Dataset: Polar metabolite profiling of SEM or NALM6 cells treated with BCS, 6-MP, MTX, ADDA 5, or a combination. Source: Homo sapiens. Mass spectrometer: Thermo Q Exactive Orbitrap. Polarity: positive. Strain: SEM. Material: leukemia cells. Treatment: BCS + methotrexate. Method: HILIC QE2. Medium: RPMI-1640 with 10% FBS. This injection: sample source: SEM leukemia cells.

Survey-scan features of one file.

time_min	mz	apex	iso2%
3.81	316.041	1.1e6	-
3.81	513.020	3.2e5	-
3.81	124.097	2.5e5	-
3.84	174.076	1.1e6	-
3.84	212.055	6.6e5	-
3.84	257.090	4.0e5	-
3.84	255.098	3.7e5	-
3.84	162.076	3.6e5	-
3.84	306.006	2.0e5	-
3.84	272.087	1.7e5	-
3.84	144.085	1.7e5	-
3.86	271.092	1.8e6	-
3.86	196.061	7.2e5	-
3.86	324.017	6.8e5	-
3.86	479.945	6.2e5	-
3.86	342.027	5.3e5	-
3.86	451.936	4.5e5	-
3.86	155.045	3.4e5	-
3.86	262.092	3.2e5	-
3.86	371.108	2.4e5	-
3.88	244.190	2.4e5	-
3.91	101.107	5.5e5	-
3.93	119.082	1.7e6	-
3.93	124.083	1.7e6	-
3.93	230.066	5.1e5	-
3.93	461.112	1.9e5	-
3.96	124.082	1.4e6	-
3.96	359.054	3.2e5	-
3.96	259.129	2.9e5	-
3.96	125.093	2.6e5	-
3.96	86.073	2.4e5	-
3.96	170.096	2.1e5	-
3.96	316.114	1.6e5	-
4.00	411.944	3.6e5	-
4.00	341.037	1.7e5	-
4.00	110.060	1.7e5	-
4.00	380.167	1.7e5	-
4.00	256.129	1.5e5	-
4.03	214.071	1.5e6	-
4.03	420.332	5.3e5	-
4.03	140.034	4.5e5	-
4.03	229.082	2.7e5	-
4.03	875.918	1.9e5	-
4.05	335.106	1.5e6	-
4.05	188.092	9.3e5	-
4.05	154.050	5.6e5	-
4.05	246.061	5.3e5	-
4.05	289.055	4.5e5	-
4.05	258.074	4.5e5	-
4.05	268.093	3.5e5	-
4.05	112.039	3.5e5	-
4.05	260.076	2.7e5	-
4.05	236.114	2.4e5	-
4.05	428.951	2.2e5	-
4.05	532.015	2.2e5	-
4.05	258.108	2.2e5	-
4.05	190.050	2.0e5	-
4.05	270.097	2.0e5	-
4.05	361.124	1.8e5	-
4.05	88.022	1.8e5	-
4.05	663.453	1.7e5	-
4.05	250.130	1.7e5	-
4.05	187.108	1.6e5	-
4.05	377.166	1.6e5	-
4.08	73.076	1.4e6	-
4.08	86.060	1.0e6	-
4.08	139.050	9.8e5	-
4.08	184.072	9.7e5	-
4.08	214.119	3.2e5	-
4.08	315.118	2.9e5	-
4.08	252.108	2.7e5	-
4.08	460.203	2.1e5	-
4.08	242.067	2.0e5	-
4.08	103.050	1.7e5	-
4.08	72.044	1.6e5	-
4.08	207.088	1.6e5	-
4.10	257.065	5.7e5	-
4.10	412.936	3.3e5	-
4.10	147.092	1.6e5	-
4.15	157.097	8.4e5	-
4.15	99.068	4.6e5	-
4.15	272.999	2.6e5	-
4.15	90.055	1.8e5	-
4.17	151.087	1.0e6	-
4.17	257.091	5.0e5	-
4.17	816.931	2.9e5	-
4.17	491.983	1.8e5	-
4.20	215.066	4.6e5	-
4.20	449.968	3.1e5	-
4.20	237.087	2.9e5	-
4.20	98.075	2.7e5	-
4.20	257.059	2.6e5	-
4.22	164.055	2.5e5	-
4.22	109.063	1.8e5	-
4.24	124.083	1.3e6	-
4.24	135.080	2.4e5	-
4.24	124.098	2.1e5	-
4.24	206.140	1.7e5	-
4.27	285.054	3.1e5	-
4.27	146.045	3.1e5	-
4.27	520.059	1.7e5	-
4.27	420.318	1.7e5	-
4.29	257.065	4.9e5	-
4.29	131.053	2.0e5	-
4.29	258.061	1.8e5	-
4.29	167.045	1.7e5	-
4.37	74.060	1.2e6	-
4.37	124.095	3.6e5	-
4.37	187.071	1.8e5	-
4.37	150.086	1.6e5	-
4.39	259.081	1.0e6	-
4.39	217.082	4.2e5	-
4.39	199.071	3.5e5	-
4.39	385.069	2.7e5	-
4.39	124.102	1.8e5	-
4.39	303.071	1.7e5	-
4.39	843.947	1.5e5	-
4.39	168.089	1.5e5	-
4.41	309.065	1.3e6	-
4.41	815.936	4.8e5	-
4.41	327.118	4.5e5	-
4.41	286.092	2.4e5	-
4.41	419.964	2.4e5	-
4.41	185.103	1.8e5	-
4.41	474.009	1.7e5	-
4.44	174.128	2.5e5	-
4.44	127.106	1.9e5	-
4.44	317.098	1.6e5	-
4.46	98.074	2.4e5	-
4.46	483.044	2.3e5	-
4.46	169.072	1.7e5	-
4.46	218.104	1.6e5	-
4.51	156.066	6.8e5	-
4.51	841.948	4.5e5	-
4.51	180.077	2.1e5	-
4.53	234.097	4.4e5	-
4.53	245.113	4.1e5	-
4.53	146.081	1.7e5	-
4.56	241.155	2.6e5	-
4.56	362.080	2.6e5	-
4.56	139.123	2.3e5	-
4.56	180.113	2.0e5	-
4.56	205.109	2.0e5	-
4.56	167.154	1.8e5	-
4.56	162.103	1.6e5	-
4.56	128.034	1.6e5	-
4.56	222.098	1.6e5	-
4.58	418.961	1.4e6	-
4.58	814.933	1.2e6	-
4.58	259.092	4.1e5	-
4.58	272.076	2.2e5	-
4.61	329.098	1.6e5	-
4.61	331.113	1.5e5	-
4.63	278.087	5.0e5	-
4.65	126.103	1.4e6	-
4.65	124.072	2.1e5	-
4.65	124.100	1.8e5	-
4.70	230.113	8.1e5	-
4.70	158.045	4.7e5	-
4.70	146.118	1.6e5	-
4.73	483.043	2.6e5	-
4.73	576.005	2.1e5	-
4.75	192.087	9.8e5	-
4.75	108.068	1.6e5	-
4.77	180.066	8.8e5	-
4.80	79.021	1.7e6	-
4.80	126.087	1.7e5	-
4.82	813.975	3.0e5	-
4.82	418.007	1.8e5	-
4.82	139.123	1.6e5	-
4.85	149.064	3.9e5	-
4.90	126.101	1.1e6	-
4.90	128.101	9.6e5	-
4.90	184.061	8.5e5	-
4.90	118.065	3.0e5	-
4.90	248.076	1.7e5	-
4.90	103.054	1.6e5	-
4.90	273.108	1.5e5	-
4.92	231.097	1.5e6	-
4.92	172.106	1.3e6	-
4.92	220.118	1.3e6	-
4.92	175.110	9.7e5	-
4.92	111.081	5.3e5	-
4.92	544.033	4.6e5	-
4.92	244.081	3.7e5	-
4.94	187.181	2.6e5	-
4.94	206.140	1.7e5	-
4.94	206.066	1.6e5	-
4.94	140.071	1.5e5	-
5.02	380.984	1.8e5	-
5.04	124.082	1.4e6	-
5.04	99.079	1.3e6	-
5.04	150.086	2.0e5	-
5.06	792.969	3.8e5	-
5.09	120.066	1.8e6	-
5.09	273.119	3.5e5	-
5.09	274.103	1.5e5	-
5.11	150.055	5.0e5	-
5.11	269.077	1.6e5	-
5.14	183.077	8.4e5	-
5.14	337.031	8.1e5	-
5.14	396.979	2.2e5	-
5.16	138.055	1.2e6	-
5.16	202.071	8.9e5	-
5.16	379.972	4.9e5	-
5.16	243.061	4.5e5	-
5.16	122.060	2.2e5	-
5.16	348.994	1.8e5	-
5.16	332.097	1.8e5	-
5.16	786.599	1.7e5	-
5.18	89.997	4.9e5	-
5.18	460.203	1.7e5	-
5.21	129.066	8.9e5	-
5.21	225.087	7.7e5	-
5.23	86.096	5.4e5	-
5.28	88.076	1.5e6	-
5.28	152.082	1.1e6	-
5.28	127.087	1.1e6	-
5.28	225.069	1.0e6	-
5.28	74.096	9.4e5	-
5.28	170.092	8.2e5	-
5.28	294.054	7.7e5	-
5.28	131.082	7.3e5	-
5.28	168.113	6.9e5	-
5.28	193.108	6.4e5	-
5.28	164.082	6.0e5	-
5.28	102.066	5.7e5	-
5.28	145.097	5.1e5	-
5.28	168.077	5.1e5	-
5.28	139.087	4.8e5	-
5.28	182.092	4.7e5	-
5.28	184.108	4.7e5	-
5.28	209.103	4.6e5	-
5.28	100.051	4.5e5	-
5.28	267.043	4.3e5	-
5.28	101.107	4.1e5	-
5.28	195.088	4.1e5	-
5.28	205.108	3.8e5	-
5.28	178.098	3.4e5	-
5.28	199.119	2.9e5	-
5.28	211.119	2.8e5	-
5.28	186.087	2.8e5	-
5.28	194.093	2.8e5	-
5.28	308.070	2.7e5	-
5.28	180.088	2.6e5	-
5.28	187.098	2.6e5	-
5.28	213.098	2.6e5	-
5.28	124.097	2.6e5	-
5.28	180.077	2.5e5	-
5.28	307.049	2.5e5	-
5.28	162.103	2.4e5	-
5.28	169.072	2.4e5	-
5.28	144.113	2.0e5	-
5.28	181.061	2.0e5	-
5.28	280.075	2.0e5	-
5.28	236.114	1.9e5	-
5.28	172.072	1.8e5	-
5.28	495.027	1.8e5	-
5.28	224.114	1.7e5	-
5.28	112.095	1.7e5	-
5.28	210.099	1.6e5	-
5.28	223.119	1.6e5	-
5.28	189.087	1.6e5	-
5.28	151.062	1.6e5	-
5.31	99.068	3.9e5	-
5.31	226.017	2.6e5	-
5.31	221.103	1.8e5	-
5.31	207.088	1.7e5	-
5.31	209.092	1.6e5	-
5.33	493.048	2.5e5	-
5.35	104.071	1.3e6	-
5.38	124.051	6.2e5	-
5.38	184.006	3.4e5	-
5.38	86.073	2.0e5	-
5.38	140.017	1.8e5	-
5.40	119.082	1.6e6	-
5.40	86.079	9.2e5	-
5.40	107.060	7.1e5	-
5.40	76.039	6.8e5	-
5.40	413.994	5.9e5	-
5.40	96.056	4.3e5	-
5.43	287.015	5.3e5	-
5.47	139.074	1.7e6	-
5.47	100.063	1.4e6	-
5.47	82.053	1.2e6	-
5.47	97.063	6.0e5	-
5.47	72.068	4.8e5	-
5.47	130.159	3.8e5	-
5.47	395.971	2.6e5	-
5.47	354.987	1.8e5	-
5.50	181.991	4.6e5	-
5.50	149.095	3.8e5	-
5.50	162.090	1.9e5	-
5.50	108.068	1.9e5	-
5.50	108.044	1.7e5	-
5.52	242.031	6.2e5	-
5.52	243.023	3.3e5	-
5.52	238.082	2.1e5	-
5.55	257.039	1.1e6	-
5.55	791.966	9.1e5	-
5.55	134.071	8.3e5	-
5.55	275.123	6.7e5	-
5.55	227.048	6.3e5	-
5.55	211.071	4.8e5	-
5.55	336.023	4.1e5	-
5.55	455.033	3.9e5	-
5.55	269.059	3.6e5	-
5.55	438.042	3.4e5	-
5.55	306.054	3.2e5	-
5.55	229.082	3.1e5	-
5.55	298.049	2.8e5	-
5.55	395.994	2.8e5	-
5.55	348.994	2.6e5	-
5.55	232.119	2.4e5	-
5.55	466.037	2.4e5	-
5.55	211.119	2.3e5	-
5.55	793.964	2.2e5	-
5.55	123.092	2.1e5	-
5.55	448.026	2.1e5	-
5.55	480.035	2.0e5	-
5.55	300.064	2.0e5	-
5.55	214.109	1.9e5	-
5.55	221.103	1.8e5	-
5.55	255.029	1.8e5	-
5.55	151.050	1.6e5	-
5.55	334.060	1.6e5	-
5.55	133.076	1.6e5	-
5.57	204.123	9.9e5	-
5.57	282.054	4.8e5	-
5.57	188.055	3.1e5	-
5.57	297.065	2.2e5	-
5.57	321.065	2.1e5	-
5.57	112.095	2.0e5	-
5.57	243.043	1.6e5	-
5.59	316.042	1.2e6	-
5.59	286.065	3.0e5	-
5.59	211.054	3.0e5	-
5.59	266.059	1.9e5	-
5.59	172.072	1.5e5	-
5.62	209.056	4.2e5	-
5.62	520.059	3.1e5	-
5.62	401.985	1.9e5	-
5.62	422.011	1.9e5	-
5.64	452.021	1.1e6	-
5.64	247.092	3.0e5	-
5.64	362.974	2.9e5	-
5.64	193.090	2.2e5	-
5.67	424.026	3.4e5	-
5.67	377.984	2.6e5	-
5.69	479.032	9.0e5	-
5.69	294.054	7.8e5	-
5.69	225.069	6.7e5	-
5.69	518.044	6.3e5	-
5.69	367.005	6.0e5	-
5.69	380.964	2.7e5	-
5.69	437.021	2.7e5	-
5.69	207.124	2.5e5	-
5.69	494.043	1.8e5	-
5.69	238.130	1.6e5	-
5.71	127.061	1.7e6	-
5.71	73.076	1.6e6	-
5.71	170.093	8.0e5	-
5.71	179.082	7.5e5	-
5.71	116.082	5.3e5	-
5.71	139.087	4.8e5	-
5.71	100.051	3.9e5	-
5.71	343.113	3.9e5	-
5.71	266.023	2.8e5	-
5.71	276.071	2.6e5	-
5.71	173.082	2.4e5	-
5.71	285.108	2.3e5	-
5.71	162.103	2.3e5	-
5.71	216.124	2.2e5	-
5.71	141.102	2.1e5	-
5.71	171.088	2.1e5	-
5.71	176.082	2.0e5	-
5.71	172.108	1.9e5	-
5.71	190.098	1.9e5	-
5.71	101.107	1.8e5	-
5.71	296.069	1.8e5	-
5.71	116.071	1.7e5	-
5.71	200.093	1.7e5	-
5.71	198.087	1.6e5	-
5.74	158.045	1.2e6	-
5.74	353.116	9.8e5	-
5.74	332.097	8.5e5	-
5.74	215.066	7.6e5	-
5.74	286.103	4.6e5	-
5.74	413.983	4.5e5	-
5.74	89.997	4.0e5	-
5.74	246.061	2.6e5	-
5.74	398.976	2.6e5	-
5.74	454.054	2.4e5	-
5.79	140.034	2.5e5	-
5.79	213.160	2.0e5	-
5.79	212.038	1.8e5	-
5.81	100.063	1.8e6	-
5.81	119.082	1.8e6	-
5.81	139.074	1.6e6	-
5.81	101.035	1.5e6	-
